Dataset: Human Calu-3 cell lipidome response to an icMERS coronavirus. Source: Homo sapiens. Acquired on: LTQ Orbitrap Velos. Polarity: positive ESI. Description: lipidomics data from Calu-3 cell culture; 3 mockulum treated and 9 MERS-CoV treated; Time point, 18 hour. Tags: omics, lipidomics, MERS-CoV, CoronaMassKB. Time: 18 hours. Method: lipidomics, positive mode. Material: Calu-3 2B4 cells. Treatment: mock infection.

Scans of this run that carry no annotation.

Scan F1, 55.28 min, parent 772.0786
183.9717 <100>
184.9798 <20>
185.9767 <7>
630.6470 <13>
728.6131 <5>
729.5521 <11>

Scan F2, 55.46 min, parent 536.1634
147.0655 <17>
149.0447 <46>
167.0553 <5>
221.0842 <14>
223.0636 <10>
225.0429 <4>
239.0949 <4>
281.0510 <100>
299.0615 <63>
326.9657 <15>
341.0174 <15>
344.9763 <17>
359.0284 <10>
415.0367 <43>

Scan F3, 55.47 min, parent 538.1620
281.0878 <9>
282.0721 <5>
283.0522 <14>
505.1855 <42>
521.1650 <100>

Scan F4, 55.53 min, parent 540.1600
147.0654 <21>
149.0447 <65>
150.0437 <18>
151.0414 <47>
223.0792 <14>
281.0508 <35>
282.0510 <30>
283.0480 <100>
284.0482 <37>
285.0456 <42>
299.0609 <19>
300.0621 <19>
301.0586 <70>
302.0589 <22>
303.0559 <27>
328.9626 <17>
330.9605 <14>
345.0139 <14>
346.9736 <16>
348.9706 <18>
417.0334 <17>
419.0316 <50>

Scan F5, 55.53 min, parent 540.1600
281.1339 <3>
283.0647 <12>
284.0948 <4>
285.0675 <6>
506.2607 <4>
507.1996 <43>
523.1703 <100>

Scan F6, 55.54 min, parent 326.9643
98.1011 <5>
145.0709 <5>
174.9067 <8>
177.1826 <5>
190.1654 <8>
194.1147 <5>
239.9643 <8>
245.1371 <5>
250.9914 <100>
267.0938 <4>
290.2819 <4>
295.2538 <28>
308.3257 <16>
309.3260 <32>
310.3688 <11>

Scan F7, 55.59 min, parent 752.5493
266.2867 <4>
267.2429 <4>
361.3224 <7>
362.2714 <12>
363.3011 <11>
364.2938 <79>
365.2746 <100>
366.2883 <53>
387.3478 <25>
388.3132 <50>
389.3241 <38>
390.2972 <28>
391.3100 <48>
392.3113 <28>
693.5920 <12>
733.6685 <7>
734.6434 <55>

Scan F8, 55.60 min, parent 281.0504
109.9395 <3>
122.9987 <6>
151.1046 <5>
163.0304 <3>
166.1639 <4>
167.1371 <4>
168.1682 <7>
169.1171 <3>
170.0875 <4>
175.1981 <6>
179.0858 <4>
185.1885 <3>
203.1931 <4>
221.1331 <7>
224.1996 <5>
235.2869 <12>
245.2615 <42>
246.2040 <35>
263.2429 <100>
264.2454 <78>
265.1899 <4>
267.2060 <10>

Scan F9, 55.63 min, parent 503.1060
147.0655 <36>
149.0447 <100>
167.0553 <11>
221.0841 <28>
239.0951 <7>
281.0508 <93>
299.0614 <57>
326.9654 <29>
341.0175 <24>
344.9762 <32>
359.0279 <14>
415.0366 <46>

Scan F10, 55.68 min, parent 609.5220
133.0770 <3>
170.9894 <3>
185.0862 <4>
199.1516 <3>
201.1370 <5>
213.1358 <5>
227.1203 <4>
261.2438 <4>
269.1687 <7>
277.2254 <6>
279.2354 <100>
285.1906 <5>
287.2518 <6>
305.2686 <23>
311.2456 <6>
313.3095 <4>
355.2318 <5>
517.5001 <7>
535.5936 <4>
553.3685 <3>
573.6279 <5>
591.5187 <40>

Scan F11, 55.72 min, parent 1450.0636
337.4072 <6>
338.2156 <5>
364.2475 <32>
365.1794 <9>
387.3652 <12>
388.4158 <4>
390.2301 <21>
391.3552 <5>
559.5989 <4>
609.7369 <10>
610.6621 <9>
690.6489 <4>
700.6275 <42>
701.5897 <23>
750.5481 <100>
751.6299 <69>
922.9536 <7>
923.9434 <6>
948.8961 <4>
949.8534 <6>
972.9457 <7>
973.8479 <10>

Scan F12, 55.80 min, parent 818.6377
183.9769 <100>
504.4972 <6>
506.5229 <4>
552.5372 <5>
632.8895 <6>
633.7631 <30>
677.5605 <20>
720.6370 <3>
758.5663 <3>
759.5896 <28>
760.6442 <56>
800.7819 <3>

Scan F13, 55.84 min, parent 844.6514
104.9933 <4>
141.1695 <3>
146.9814 <10>
160.0791 <4>
166.8494 <3>
184.0730 <100>
208.7830 <4>
385.9022 <4>
417.9704 <3>
435.1539 <4>
492.9295 <4>
508.2161 <4>
661.5442 <13>
752.2690 <3>
785.5330 <12>

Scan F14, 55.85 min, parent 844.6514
184.0927 <20>
658.8055 <4>
659.7435 <35>
661.7430 <7>
682.5246 <3>
784.7202 <14>
785.7156 <93>
786.7734 <100>

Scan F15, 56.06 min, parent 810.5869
146.9818 <55>
147.9853 <3>
184.0733 <100>
603.5351 <4>
604.5385 <24>
605.5417 <8>
625.5166 <11>
626.5199 <67>
627.5237 <22>
749.5065 <3>
750.5131 <43>
751.5164 <17>
810.5909 <14>

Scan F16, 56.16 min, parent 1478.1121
692.6639 <42>
693.7062 <30>
718.7058 <100>
719.6486 <73>
733.1259 <18>
733.7887 <6>
734.5345 <10>
745.6405 <10>
746.8775 <7>
760.7122 <57>
761.7464 <38>
762.9270 <7>
774.6984 <7>
775.8157 <17>
786.7592 <39>
787.7063 <37>
800.8240 <12>
845.8759 <5>
943.8350 <19>
944.7811 <7>
969.9244 <11>
1420.1132 <6>

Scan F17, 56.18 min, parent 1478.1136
692.5894 <67>
716.8187 <6>
717.5756 <4>
718.6364 <93>
732.5485 <26>
733.7576 <5>
734.6765 <8>
735.4558 <4>
744.6459 <9>
746.6639 <5>
748.7522 <4>
760.6102 <100>
761.6956 <9>
774.6146 <13>
786.7666 <35>
787.8102 <5>
800.8258 <15>
863.8920 <4>
911.4219 <4>
943.5948 <5>
969.9014 <6>
1419.1638 <13>

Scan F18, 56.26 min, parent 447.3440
85.0423 <23>
99.0514 <17>
141.0657 <79>
148.9863 <9>
289.0942 <100>
307.1927 <34>
431.2394 <4>

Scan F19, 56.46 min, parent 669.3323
277.2867 <14>
295.2722 <100>
340.0051 <38>
649.8873 <3>
651.2363 <7>
652.2885 <92>

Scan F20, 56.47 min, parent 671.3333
266.2568 <9>
277.2633 <8>
278.2618 <5>
295.2628 <66>
296.2951 <23>
297.3361 <28>
340.1136 <12>
341.0758 <12>
342.0077 <22>
653.2660 <22>
654.3542 <100>

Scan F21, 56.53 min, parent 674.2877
311.3074 <25>
335.9166 <5>
339.3767 <4>
362.3238 <7>
364.2460 <100>
617.3763 <3>
618.4417 <3>
638.7897 <4>
639.7123 <4>
655.6474 <16>
656.6208 <45>
657.5801 <12>

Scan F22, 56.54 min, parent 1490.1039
603.5669 <54>
604.6675 <100>
605.7224 <71>
703.8955 <10>
704.7794 <12>
718.7427 <11>
730.6654 <20>
732.7529 <12>
734.8015 <5>
744.6042 <39>
745.5837 <49>
746.6354 <40>
748.6841 <7>
758.7672 <13>
760.6541 <28>
770.8173 <11>
771.7861 <11>
772.7278 <6>
774.6804 <5>
786.8199 <13>
943.9015 <5>
1439.2521 <7>

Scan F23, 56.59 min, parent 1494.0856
706.6829 <4>
707.6001 <4>
720.3979 <8>
732.7404 <31>
733.6564 <45>
734.6938 <75>
744.5597 <5>
746.7751 <6>
747.9705 <4>
748.7148 <9>
760.6536 <100>
761.6575 <22>
762.6751 <12>
774.7651 <18>
775.8118 <11>
787.6783 <7>
788.8047 <5>
917.8561 <6>
943.8882 <5>
944.8618 <5>
1434.2128 <6>
1435.0494 <7>

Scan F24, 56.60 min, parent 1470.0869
364.2231 <50>
486.3227 <26>
602.8927 <5>
603.7357 <97>
604.5289 <7>
725.4131 <21>
726.6368 <70>
735.7369 <100>
736.7679 <12>
744.5756 <76>
750.8594 <10>
766.4169 <27>
808.9219 <28>
966.8245 <26>
1389.6151 <18>

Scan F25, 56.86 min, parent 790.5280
120.9659 <20>
164.0081 <37>
184.0731 <57>
185.0767 <15>
186.0775 <12>
341.3044 <12>
443.2525 <3>
463.2213 <6>
605.5496 <15>
627.5335 <26>
649.5160 <100>
667.5273 <3>
747.4925 <13>

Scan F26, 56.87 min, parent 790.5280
184.0096 <14>
185.0114 <5>
186.0340 <3>
605.6667 <90>
649.6248 <100>
667.6395 <7>
731.5801 <4>
747.5728 <98>
748.1906 <3>

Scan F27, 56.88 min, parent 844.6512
184.0357 <5>
659.7238 <100>
661.6683 <3>
703.8034 <6>
785.6801 <20>
786.6954 <41>
826.8184 <5>

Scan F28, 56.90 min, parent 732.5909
183.9780 <100>
577.5849 <14>
591.5881 <36>

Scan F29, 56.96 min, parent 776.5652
184.0019 <90>
185.0130 <18>
186.0687 <4>
364.2556 <3>
387.3343 <31>
390.2939 <100>
416.3669 <5>
418.3292 <12>
591.6705 <6>
635.6492 <3>
732.6718 <3>
758.6009 <15>

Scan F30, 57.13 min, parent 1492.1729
718.6780 <91>
719.6782 <44>
732.6770 <12>
733.7568 <6>
744.6732 <5>
745.6278 <4>
748.6792 <5>
774.6810 <100>
775.6992 <55>
788.7067 <14>
789.7191 <6>
901.7832 <4>
957.7941 <8>
958.7579 <5>
1433.2574 <3>
1434.2573 <7>
